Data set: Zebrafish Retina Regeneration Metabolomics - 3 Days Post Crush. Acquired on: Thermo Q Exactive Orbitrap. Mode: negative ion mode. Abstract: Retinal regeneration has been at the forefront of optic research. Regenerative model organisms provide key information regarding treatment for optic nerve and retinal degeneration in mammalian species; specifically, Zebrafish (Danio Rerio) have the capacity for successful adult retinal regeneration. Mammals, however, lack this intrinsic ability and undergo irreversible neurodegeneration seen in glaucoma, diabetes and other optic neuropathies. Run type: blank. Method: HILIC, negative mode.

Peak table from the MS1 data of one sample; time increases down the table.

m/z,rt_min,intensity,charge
560.938,5.58,3.1e4,-
118.029,5.58,2.6e4,-
87.722,5.58,2.6e4,-
198.975,5.58,2.5e4,-
294.943,5.58,2.1e4,-
582.920,5.59,5.4e4,-
157.011,5.59,5.3e4,-
196.025,5.59,3.9e4,-
181.009,5.59,2.5e4,-
141.021,5.61,1.2e5,-
358.947,5.61,1.2e5,-
129.975,5.61,1.0e5,-
129.018,5.61,5.9e4,-
127.003,5.61,3.7e4,-
156.056,5.61,2.9e4,-
627.020,5.61,2.8e4,-
664.979,5.61,2.8e4,-
175.124,5.61,2.2e4,-
373.011,5.63,2.4e5,-
97.040,5.63,2.4e5,-
522.953,5.63,1.2e5,-
500.972,5.63,7.8e4,-
181.071,5.63,5.5e4,-
155.032,5.63,4.9e4,-
240.943,5.63,4.6e4,-
664.924,5.63,4.2e4,-
183.064,5.63,3.0e4,-
138.030,5.63,2.5e4,-
91.029,5.65,1.9e5,-
127.996,5.65,1.5e5,-
715.041,5.65,1.4e5,-
455.015,5.65,1.4e5,-
82.002,5.65,1.0e5,-
537.018,5.65,9.3e4,-
156.912,5.65,7.0e4,-
417.323,5.65,6.7e4,-
125.042,5.65,6.1e4,-
582.975,5.65,5.2e4,-
225.995,5.65,4.6e4,-
619.021,5.65,4.5e4,-
